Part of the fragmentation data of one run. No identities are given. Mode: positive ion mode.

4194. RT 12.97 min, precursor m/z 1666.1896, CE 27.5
|| m/e || intensity ||
|| 627.531 || 100 ||
|| 810.601 || 95 ||
|| 146.982 || 76 ||
|| 751.525 || 63 ||
|| 811.607 || 59 ||
|| 628.539 || 53 ||
|| 752.533 || 43 ||
|| 650.588 || 43 ||
|| 605.554 || 31 ||
|| 774.589 || 18 ||
|| 1224.848 || 17 ||
|| 1344.849 || 15 ||
|| 1539.057 || 13 ||
|| 1414.317 || 13 ||
|| 753.849 || 12 ||
|| 512.618 || 12 ||
|| 227.154 || 11 ||
|| 213.678 || 10 ||
|| 201.477 || 9 ||
|| 304.560 || 9 ||
|| 196.008 || 9 ||
|| 131.474 || 8 ||
|| 119.483 || 6 ||
|| 115.228 || 6 ||

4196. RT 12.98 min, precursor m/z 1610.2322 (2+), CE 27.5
|| m/e || intensity ||
|| 810.600 || 100 ||
|| 627.534 || 54 ||
|| 650.586 || 48 ||
|| 774.582 || 46 ||
|| 751.529 || 41 ||
|| 833.661 || 26 ||
|| 811.604 || 22 ||
|| 775.586 || 16 ||
|| 752.532 || 15 ||
|| 834.664 || 13 ||
|| 605.552 || 13 ||
|| 651.593 || 12 ||
|| 931.293 || 7 ||
|| 650.688 || 7 ||
|| 521.266 || 7 ||
|| 663.951 || 6 ||
|| 281.869 || 6 ||
|| 235.520 || 5 ||
|| 283.123 || 5 ||
|| 305.132 || 5 ||

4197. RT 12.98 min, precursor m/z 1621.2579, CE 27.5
|| m/e || intensity ||
|| 650.586 || 100 ||
|| 651.591 || 68 ||
|| 774.580 || 60 ||
|| 775.584 || 45 ||
|| 184.074 || 40 ||
|| 146.982 || 33 ||
|| 627.536 || 30 ||
|| 751.527 || 22 ||
|| 833.650 || 18 ||
|| 834.652 || 18 ||
|| 628.534 || 17 ||
|| 810.601 || 17 ||
|| 605.550 || 12 ||
|| 752.527 || 11 ||
|| 811.599 || 10 ||
|| 606.556 || 8 ||
|| 198.089 || 6 ||
|| 652.594 || 3 ||
|| 610.597 || 3 ||
|| 951.732 || 2 ||
|| 370.264 || 2 ||
|| 460.370 || 2 ||
|| 543.016 || 2 ||
|| 294.724 || 1 ||
|| 127.751 || 1 ||

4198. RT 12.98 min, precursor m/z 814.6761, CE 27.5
|| m/e || intensity ||
|| 184.074 || 100 ||
|| 185.078 || 7 ||
|| 186.078 || 5 ||
|| 86.097 || 4 ||
|| 125.000 || 1 ||

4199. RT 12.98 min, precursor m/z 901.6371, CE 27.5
|| m/e || intensity ||
|| 650.587 || 100 ||
|| 774.580 || 48 ||
|| 86.097 || 19 ||
|| 833.658 || 12 ||
|| 146.982 || 12 ||
|| 91.948 || 6 ||
|| 91.955 || 4 ||
|| 610.589 || 3 ||
|| 86.064 || 2 ||
|| 184.074 || 2 ||
|| 182.844 || 2 ||
|| 623.505 || 1 ||
|| 477.574 || 1 ||
|| 534.101 || 1 ||

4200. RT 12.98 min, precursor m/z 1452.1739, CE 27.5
|| m/e || intensity ||
|| 651.588 || 100 ||
|| 650.586 || 99 ||
|| 775.586 || 61 ||
|| 774.582 || 59 ||
|| 146.982 || 28 ||
|| 833.649 || 15 ||
|| 751.529 || 11 ||
|| 834.643 || 11 ||
|| 770.121 || 10 ||
|| 882.277 || 10 ||
|| 1085.180 || 9 ||
|| 427.342 || 8 ||
|| 199.255 || 8 ||

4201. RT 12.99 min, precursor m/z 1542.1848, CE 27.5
|| m/e || intensity ||
|| 184.074 || 100 ||
|| 185.077 || 6 ||
|| 582.423 || 5 ||
|| 747.139 || 5 ||
|| 1493.482 || 4 ||
|| 379.693 || 4 ||
|| 303.983 || 4 ||
|| 139.843 || 4 ||

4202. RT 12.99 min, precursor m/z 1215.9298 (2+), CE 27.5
|| m/e || intensity ||
|| 651.591 || 100 ||
|| 650.586 || 97 ||
|| 627.536 || 91 ||
|| 810.598 || 84 ||
|| 774.579 || 80 ||
|| 811.604 || 68 ||
|| 751.530 || 67 ||
|| 775.585 || 64 ||
|| 628.537 || 60 ||
|| 752.526 || 52 ||
|| 834.652 || 40 ||
|| 776.590 || 36 ||
|| 652.599 || 36 ||
|| 812.614 || 30 ||
|| 833.661 || 29 ||
|| 605.557 || 24 ||
|| 606.559 || 19 ||
|| 753.541 || 17 ||
|| 629.544 || 13 ||
|| 835.668 || 12 ||
|| 1525.182 || 12 ||
|| 184.074 || 9 ||
|| 198.090 || 9 ||
|| 242.405 || 8 ||
|| 224.440 || 7 ||

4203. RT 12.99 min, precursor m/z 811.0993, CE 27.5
|| m/e || intensity ||
|| 146.982 || 100 ||
|| 184.074 || 92 ||
|| 627.535 || 37 ||
|| 86.097 || 33 ||
|| 605.552 || 17 ||
|| 751.526 || 11 ||
|| 91.953 || 4 ||
|| 95.086 || 4 ||
|| 467.254 || 3 ||
|| 57.070 || 3 ||
|| 628.535 || 3 ||
|| 81.070 || 3 ||
|| 265.253 || 2 ||
|| 71.086 || 2 ||
|| 97.101 || 2 ||
|| 69.070 || 2 ||
|| 109.102 || 2 ||
|| 67.055 || 2 ||
|| 121.102 || 1 ||
|| 606.554 || 1 ||
|| 125.000 || 1 ||
|| 83.086 || 1 ||
|| 123.117 || 1 ||
|| 319.183 || 1 ||

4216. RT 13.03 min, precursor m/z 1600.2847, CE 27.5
|| m/e || intensity ||
|| 184.074 || 100 ||
|| 146.982 || 20 ||
|| 628.536 || 20 ||
|| 627.534 || 16 ||
|| 811.607 || 13 ||
|| 752.530 || 11 ||
|| 606.554 || 8 ||
|| 810.601 || 8 ||
|| 751.530 || 8 ||
|| 812.609 || 6 ||
|| 185.077 || 5 ||
|| 605.553 || 5 ||
|| 629.540 || 5 ||
|| 753.536 || 4 ||
|| 198.090 || 3 ||
|| 125.000 || 3 ||
|| 788.620 || 2 ||
|| 650.585 || 2 ||
|| 789.620 || 2 ||
|| 607.562 || 2 ||
|| 184.098 || 2 ||
|| 498.827 || 1 ||
|| 272.708 || 1 ||
|| 192.768 || 1 ||

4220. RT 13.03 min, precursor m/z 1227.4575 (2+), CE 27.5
|| m/e || intensity ||
|| 650.586 || 100 ||
|| 774.580 || 80 ||
|| 833.650 || 33 ||
|| 651.590 || 29 ||
|| 810.603 || 26 ||
|| 775.578 || 23 ||
|| 627.536 || 20 ||
|| 834.657 || 12 ||
|| 751.527 || 12 ||
|| 605.553 || 8 ||
|| 1573.443 || 8 ||
|| 1597.387 || 7 ||
|| 2384.509 || 7 ||
|| 804.954 || 6 ||
|| 813.802 || 6 ||
|| 692.711 || 6 ||
|| 295.025 || 6 ||
|| 378.328 || 5 ||
|| 736.541 || 5 ||
|| 281.965 || 4 ||

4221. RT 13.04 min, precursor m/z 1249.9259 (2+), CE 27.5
|| m/e || intensity ||
|| 650.586 || 100 ||
|| 774.579 || 98 ||
|| 810.606 || 96 ||
|| 627.536 || 71 ||
|| 751.525 || 71 ||
|| 833.652 || 55 ||
|| 811.610 || 35 ||
|| 651.596 || 33 ||
|| 775.592 || 25 ||
|| 605.552 || 20 ||
|| 628.541 || 15 ||
|| 1912.210 || 15 ||
|| 834.659 || 15 ||
|| 2410.189 || 13 ||
|| 1310.823 || 11 ||
|| 609.571 || 10 ||
|| 705.746 || 10 ||
|| 752.536 || 10 ||
|| 490.050 || 9 ||
|| 552.883 || 9 ||
|| 281.338 || 8 ||
|| 287.243 || 8 ||

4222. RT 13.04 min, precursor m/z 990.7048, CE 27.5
|| m/e || intensity ||
|| 197.081 || 100 ||
|| 91.950 || 15 ||
|| 95.085 || 7 ||
|| 779.429 || 6 ||
|| 357.132 || 6 ||
|| 109.101 || 5 ||
|| 81.070 || 5 ||
|| 381.948 || 5 ||
|| 79.018 || 4 ||
|| 91.955 || 4 ||

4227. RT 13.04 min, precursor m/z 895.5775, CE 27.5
|| m/e || intensity ||
|| 146.982 || 100 ||
|| 627.534 || 84 ||
|| 810.603 || 46 ||
|| 751.526 || 46 ||
|| 605.550 || 40 ||
|| 91.950 || 35 ||
|| 86.097 || 33 ||
|| 101.123 || 12 ||
|| 467.254 || 11 ||
|| 554.326 || 11 ||
|| 720.760 || 11 ||
|| 364.802 || 11 ||
|| 707.560 || 11 ||
|| 302.842 || 11 ||
|| 237.912 || 10 ||
|| 98.032 || 10 ||

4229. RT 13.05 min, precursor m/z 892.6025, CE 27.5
|| m/e || intensity ||
|| 627.532 || 100 ||
|| 146.982 || 99 ||
|| 91.950 || 54 ||
|| 86.097 || 40 ||
|| 751.525 || 34 ||
|| 184.074 || 30 ||
|| 651.595 || 27 ||
|| 810.594 || 23 ||
|| 605.547 || 21 ||
|| 775.584 || 19 ||
|| 669.518 || 13 ||
|| 289.305 || 12 ||
|| 655.699 || 12 ||
|| 75.906 || 10 ||

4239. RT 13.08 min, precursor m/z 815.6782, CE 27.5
|| m/e || intensity ||
|| 184.074 || 100 ||
|| 185.077 || 14 ||
|| 86.097 || 4 ||
|| 186.079 || 2 ||
|| 91.953 || 1 ||

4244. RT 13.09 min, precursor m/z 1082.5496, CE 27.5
|| m/e || intensity ||
|| 810.594 || 100 ||
|| 146.982 || 94 ||
|| 627.531 || 91 ||
|| 751.524 || 76 ||
|| 91.949 || 72 ||
|| 605.553 || 38 ||
|| 86.097 || 36 ||
|| 469.410 || 30 ||
|| 892.391 || 29 ||
|| 701.649 || 29 ||
|| 240.787 || 25 ||
|| 468.220 || 24 ||
|| 245.246 || 22 ||

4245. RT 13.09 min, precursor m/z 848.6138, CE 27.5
|| m/e || intensity ||
|| 184.074 || 100 ||
|| 146.982 || 12 ||
|| 86.097 || 9 ||
|| 91.952 || 9 ||
|| 665.547 || 8 ||
|| 789.538 || 3 ||
|| 820.260 || 3 ||
|| 184.049 || 2 ||
|| 222.014 || 2 ||
|| 362.060 || 2 ||
|| 797.779 || 2 ||
|| 599.569 || 2 ||
|| 518.563 || 2 ||
|| 92.107 || 2 ||
|| 589.954 || 2 ||
|| 380.762 || 2 ||
|| 263.227 || 2 ||
|| 162.972 || 2 ||
|| 89.866 || 2 ||
|| 61.991 || 2 ||

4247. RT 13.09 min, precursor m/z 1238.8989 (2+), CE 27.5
|| m/e || intensity ||
|| 810.602 || 100 ||
|| 627.537 || 68 ||
|| 751.532 || 62 ||
|| 811.600 || 46 ||
|| 1435.805 || 37 ||
|| 2309.737 || 37 ||
|| 1511.817 || 35 ||
|| 1098.484 || 33 ||
|| 617.464 || 30 ||
|| 565.202 || 30 ||
|| 304.734 || 24 ||
|| 228.639 || 22 ||
|| 214.282 || 20 ||

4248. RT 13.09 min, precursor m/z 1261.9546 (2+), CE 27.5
|| m/e || intensity ||
|| 650.588 || 100 ||
|| 833.645 || 79 ||
|| 774.582 || 69 ||
|| 810.608 || 57 ||
|| 651.591 || 56 ||
|| 627.535 || 47 ||
|| 848.578 || 31 ||
|| 750.500 || 29 ||
|| 754.068 || 29 ||
|| 471.433 || 28 ||
|| 272.704 || 23 ||
|| 265.601 || 21 ||

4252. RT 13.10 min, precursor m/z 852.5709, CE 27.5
|| m/e || intensity ||
|| 146.982 || 100 ||
|| 184.074 || 86 ||
|| 91.952 || 71 ||
|| 86.097 || 41 ||
|| 601.517 || 29 ||
|| 725.504 || 25 ||
|| 579.530 || 22 ||
|| 784.560 || 18 ||
|| 90.861 || 16 ||
|| 705.600 || 15 ||
|| 508.231 || 14 ||
|| 145.955 || 13 ||

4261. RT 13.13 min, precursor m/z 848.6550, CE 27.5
|| m/e || intensity ||
|| 184.074 || 100 ||
|| 146.983 || 13 ||
|| 86.097 || 9 ||
|| 665.545 || 7 ||
|| 91.954 || 6 ||
|| 91.948 || 3 ||
|| 597.486 || 3 ||
|| 643.561 || 3 ||
|| 302.696 || 2 ||
|| 66.014 || 2 ||
|| 437.449 || 2 ||
|| 102.896 || 2 ||
|| 419.859 || 2 ||
|| 102.915 || 2 ||

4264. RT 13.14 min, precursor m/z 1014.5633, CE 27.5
|| m/e || intensity ||
|| 627.533 || 100 ||
|| 146.982 || 88 ||
|| 810.591 || 58 ||
|| 91.953 || 53 ||
|| 751.520 || 50 ||
|| 86.097 || 34 ||
|| 605.550 || 34 ||
|| 635.931 || 15 ||
|| 882.157 || 15 ||
|| 443.528 || 15 ||
|| 277.142 || 14 ||
|| 346.321 || 14 ||
|| 234.144 || 14 ||
|| 157.941 || 13 ||
|| 72.100 || 12 ||

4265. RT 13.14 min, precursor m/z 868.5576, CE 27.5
|| m/e || intensity ||
|| 146.983 || 100 ||
|| 627.535 || 68 ||
|| 91.953 || 56 ||
|| 751.528 || 39 ||
|| 86.097 || 35 ||
|| 605.550 || 31 ||
|| 810.596 || 30 ||
|| 184.073 || 28 ||
|| 91.947 || 27 ||
|| 608.724 || 15 ||
|| 266.706 || 15 ||
|| 331.283 || 12 ||

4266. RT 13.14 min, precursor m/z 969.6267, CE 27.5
|| m/e || intensity ||
|| 650.589 || 100 ||
|| 774.574 || 50 ||
|| 91.949 || 44 ||
|| 86.097 || 22 ||
|| 91.955 || 19 ||
|| 146.983 || 13 ||
|| 939.652 || 11 ||
|| 494.464 || 10 ||
|| 833.653 || 10 ||
|| 483.322 || 9 ||
|| 242.742 || 8 ||
|| 70.947 || 8 ||
|| 172.859 || 7 ||

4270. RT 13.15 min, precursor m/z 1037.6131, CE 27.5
|| m/e || intensity ||
|| 650.588 || 100 ||
|| 774.576 || 98 ||
|| 91.953 || 64 ||
|| 833.648 || 35 ||
|| 146.982 || 20 ||
|| 308.213 || 19 ||
|| 411.055 || 16 ||
|| 172.816 || 16 ||

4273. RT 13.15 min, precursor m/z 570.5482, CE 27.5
|| m/e || intensity ||
|| 570.547 || 100 ||
|| 71.086 || 73 ||
|| 91.949 || 73 ||
|| 95.086 || 68 ||
|| 57.070 || 68 ||
|| 81.070 || 59 ||
|| 85.102 || 38 ||
|| 135.117 || 33 ||
|| 69.070 || 32 ||
|| 97.101 || 30 ||
|| 487.222 || 30 ||
|| 367.715 || 29 ||
|| 123.117 || 28 ||
|| 346.323 || 27 ||
|| 71.033 || 25 ||
|| 156.086 || 25 ||
|| 69.879 || 25 ||
|| 67.054 || 23 ||

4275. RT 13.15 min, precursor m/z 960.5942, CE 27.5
|| m/e || intensity ||
|| 91.951 || 100 ||
|| 146.982 || 43 ||
|| 627.532 || 40 ||
|| 840.756 || 25 ||
|| 605.544 || 23 ||
|| 651.591 || 23 ||
|| 736.936 || 22 ||
|| 175.068 || 21 ||
|| 487.369 || 21 ||
|| 387.315 || 21 ||
|| 431.047 || 20 ||
|| 357.013 || 20 ||
|| 240.755 || 19 ||

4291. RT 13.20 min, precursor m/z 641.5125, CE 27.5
|| m/e || intensity ||
|| 641.513 || 100 ||
|| 91.953 || 47 ||
|| 524.201 || 14 ||
|| 151.129 || 11 ||
|| 58.072 || 9 ||

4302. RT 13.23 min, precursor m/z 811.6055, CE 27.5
|| m/e || intensity ||
|| 184.074 || 100 ||
|| 146.982 || 10 ||
|| 86.097 || 7 ||
|| 628.537 || 4 ||
|| 606.552 || 2 ||
|| 125.001 || 1 ||

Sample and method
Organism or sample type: Mus musculus
Mass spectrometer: Thermo Q Exactive Orbitrap
This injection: medium: control diet; material: blood plasma; treatment: vehicle; sample source: Plasma; diet: ctrl; chromatography: Reversed phase; Thermo Acclaim C30 (150 x 2.1mm,3um)
Dataset: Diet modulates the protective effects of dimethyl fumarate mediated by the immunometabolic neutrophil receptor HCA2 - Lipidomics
